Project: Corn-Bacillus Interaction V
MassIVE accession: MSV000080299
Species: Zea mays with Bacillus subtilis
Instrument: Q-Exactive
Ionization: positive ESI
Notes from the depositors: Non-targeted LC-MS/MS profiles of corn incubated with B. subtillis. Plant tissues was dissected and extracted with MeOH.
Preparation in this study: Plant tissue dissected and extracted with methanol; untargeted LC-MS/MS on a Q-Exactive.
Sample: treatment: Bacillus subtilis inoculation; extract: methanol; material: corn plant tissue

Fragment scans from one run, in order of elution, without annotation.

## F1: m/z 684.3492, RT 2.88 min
major (above 25% of base peak): m/z 147.044, 204.102, 684.351
minor (below 25%): m/z 119.049, 148.047, 162.055, 177.055, 190.050, 203.118, 205.106, 207.068, 218.118, 274.196, 275.179, 292.207, 438.237, 538.309, 539.324

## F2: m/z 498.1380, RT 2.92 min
major (above 25% of base peak): m/z 498.137
minor (below 25%): m/z 86.097, 120.082, 140.070, 145.030, 146.062, 147.046, 162.056, 169.050, 177.055, 184.039, 185.047, 230.043, 234.113, 264.020, 272.056, 302.067, 322.212, 323.219, 332.079, 358.096, 374.085, 375.094

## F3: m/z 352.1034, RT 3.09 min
major (above 25% of base peak): m/z 162.055
minor (below 25%): m/z 127.040, 163.059, 190.050, 208.064, 230.140

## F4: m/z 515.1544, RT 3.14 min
major (above 25% of base peak): m/z 145.028, 177.055
minor (below 25%): m/z 109.029, 147.046, 162.057, 178.061

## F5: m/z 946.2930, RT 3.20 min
major (above 25% of base peak): m/z 146.060, 162.055, 177.055, 190.050
minor (below 25%): m/z 81.035, 109.028, 127.039, 135.045, 145.028, 147.046, 147.064, 151.039, 163.059, 174.055, 175.042, 178.058, 192.068, 207.065, 208.061, 267.069, 285.075, 303.091, 316.081, 447.351

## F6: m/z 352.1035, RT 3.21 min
major (above 25% of base peak): m/z 162.055
minor (below 25%): m/z 99.044, 109.029, 127.040, 163.058, 177.058, 190.050, 208.064, 230.144

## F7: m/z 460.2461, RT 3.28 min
major (above 25% of base peak): m/z 138.091, 177.055, 315.173, 442.243
minor (below 25%): m/z 86.097, 116.017, 136.077, 145.030, 154.088, 164.073, 176.040, 178.060, 182.083, 198.134, 199.040, 212.168, 216.065, 249.160, 267.174, 268.099, 277.158, 443.245

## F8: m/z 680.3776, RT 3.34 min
major (above 25% of base peak): m/z 177.057, 680.376
minor (below 25%): m/z 86.097, 117.916, 145.029, 146.062, 147.046, 162.057, 163.041, 207.068, 230.057, 303.089, 343.228, 456.085, 456.143, 464.274, 505.316

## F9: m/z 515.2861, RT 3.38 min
major (above 25% of base peak): m/z 133.086, 177.055, 515.286
minor (below 25%): m/z 85.029, 89.060, 140.069, 145.030, 147.045, 162.058, 178.060, 191.131, 485.282, 497.277

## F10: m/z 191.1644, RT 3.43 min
major (above 25% of base peak): m/z 105.070, 133.065, 146.060, 161.060, 167.977
minor (below 25%): m/z 105.963, 107.960, 115.055, 116.966, 128.021, 133.103, 139.982, 147.065, 165.063, 167.965, 168.980, 174.057

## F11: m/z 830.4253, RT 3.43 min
major (above 25% of base peak): m/z 147.044, 162.055, 177.055, 204.102, 207.065, 213.127, 812.409, 813.411
minor (below 25%): m/z 85.029, 107.050, 109.029, 119.050, 145.030, 146.062, 148.049, 174.058, 175.042, 190.050, 203.121, 205.108, 208.062, 214.132, 218.120, 231.140, 274.196, 275.179, 292.201, 438.247, 439.247, 666.387, 814.442

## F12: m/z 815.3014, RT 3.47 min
major (above 25% of base peak): m/z 162.055, 207.065, 477.199, 478.203, 815.300
minor (below 25%): m/z 109.030, 119.050, 127.040, 145.030, 146.060, 147.046, 174.057, 175.039, 177.055, 184.075, 190.052, 192.068, 208.066, 213.130

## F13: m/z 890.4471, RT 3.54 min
major (above 25% of base peak): m/z 145.028, 177.055, 213.127, 234.112, 872.430
minor (below 25%): m/z 109.030, 127.040, 146.060, 162.055, 174.056, 175.040, 178.060, 190.052, 207.069, 214.134, 233.130, 234.091, 235.119, 248.130, 304.206, 305.190, 322.213, 357.175, 498.259, 499.261, 696.389, 697.401, 873.441

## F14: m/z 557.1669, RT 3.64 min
major (above 25% of base peak): m/z 177.055
minor (below 25%): m/z 109.029, 145.030, 162.057, 169.052, 178.058, 303.092

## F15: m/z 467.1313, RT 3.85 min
major (above 25% of base peak): m/z 393.202, 467.129
minor (below 25%): m/z 86.097, 126.950, 140.070, 177.056, 216.802, 251.880, 279.865, 330.886

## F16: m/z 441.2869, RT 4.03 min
major (above 25% of base peak): m/z 441.286
minor (below 25%): m/z 90.977, 123.117, 133.066, 143.096, 177.057, 194.938, 232.930, 250.942, 316.023

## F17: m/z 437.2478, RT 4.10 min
major (above 25% of base peak): m/z 149.024, 204.104, 391.184
minor (below 25%): m/z 77.100, 81.071, 110.073, 123.118, 147.046, 287.833, 292.205, 296.067, 331.043, 409.195

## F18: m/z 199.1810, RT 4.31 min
major (above 25% of base peak): m/z 100.076, 128.951, 131.976, 135.945, 146.961, 158.961, 199.180
minor (below 25%): m/z 81.070, 83.086, 88.968, 90.948, 95.087, 106.066, 106.980, 106.993, 107.952, 108.045, 109.053, 109.102, 114.056, 114.973, 115.980, 125.004, 125.962, 140.072, 141.076, 149.987, 153.956, 155.976, 159.971, 176.975, 177.982

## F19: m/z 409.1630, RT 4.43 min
major (above 25% of base peak): m/z 409.163
minor (below 25%): m/z 80.948, 82.946, 86.097, 90.977, 170.100, 319.195, 322.314, 337.210, 403.035

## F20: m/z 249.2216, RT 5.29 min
major (above 25% of base peak): m/z 81.070, 249.225
minor (below 25%): m/z 79.054, 81.034, 83.049, 83.087, 91.054, 93.070, 95.049, 95.086, 97.066, 97.101, 105.071, 107.087, 109.066, 109.101, 119.087, 121.102, 123.117, 124.089, 125.092, 133.101, 135.119, 137.096, 138.057, 139.078, 147.119, 149.135, 151.112, 161.135, 165.128, 175.151, 179.146, 191.179, 193.123, 231.211

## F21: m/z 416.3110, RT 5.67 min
major (above 25% of base peak): m/z 169.086, 195.065, 197.081
minor (below 25%): m/z 81.070, 95.086, 119.086, 121.065, 123.080, 125.096, 141.091, 151.075, 153.055, 155.070, 167.070, 183.065, 187.096, 196.069, 215.092, 225.148, 251.128, 269.138, 271.154, 325.201, 327.216, 416.316

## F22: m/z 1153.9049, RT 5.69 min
major (above 25% of base peak): m/z 537.395, 538.398
minor (below 25%): m/z 539.396, 639.497, 640.500

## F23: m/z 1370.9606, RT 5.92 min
major (above 25% of base peak): m/z 439.203, 495.266, 496.269, 551.329, 607.392, 663.454, 664.458
minor (below 25%): m/z 134.982, 327.084, 383.141, 440.207, 495.197, 552.332, 573.489, 575.503, 597.488, 608.396, 665.458, 708.516, 709.508

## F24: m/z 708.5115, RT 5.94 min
major (above 25% of base peak): m/z 383.141, 439.203, 495.266, 496.269, 551.329, 552.332, 607.392, 608.395, 663.454, 664.458
minor (below 25%): m/z 134.982, 327.078, 384.145, 440.207, 441.210, 497.272, 553.336, 597.486, 609.398, 665.462

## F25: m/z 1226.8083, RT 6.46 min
major (above 25% of base peak): m/z 259.169
minor (below 25%): m/z 203.107, 219.102, 219.174, 259.131, 259.144, 260.173

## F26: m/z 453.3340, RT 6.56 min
major (above 25% of base peak): m/z 187.037
minor (below 25%): m/z 188.040, 453.334

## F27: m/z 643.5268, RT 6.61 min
major (above 25% of base peak): m/z 213.076, 643.527
minor (below 25%): m/z 121.065, 123.080, 139.075, 167.070, 169.086, 185.081, 193.050, 195.065, 211.060, 214.079

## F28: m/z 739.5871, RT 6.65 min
major (above 25% of base peak): m/z 308.149
minor (below 25%): m/z 81.070, 95.086, 216.138, 234.149, 244.133, 262.143, 272.128, 280.154, 290.139, 291.143, 306.279, 309.152, 326.160, 599.503, 600.505

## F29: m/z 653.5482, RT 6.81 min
major (above 25% of base peak): m/z 192.138, 264.123, 282.133
minor (below 25%): m/z 107.049, 121.065, 150.092, 163.112, 165.128, 168.102, 190.123, 191.126, 193.142, 218.118, 236.128, 265.126, 283.137, 317.209, 447.347

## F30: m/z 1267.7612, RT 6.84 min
major (above 25% of base peak): m/z 219.175, 1199.770, 1200.775
minor (below 25%): m/z 78.873, 168.824, 196.972, 220.180, 267.139, 340.384, 416.281, 563.457, 616.498, 1030.385, 1201.803
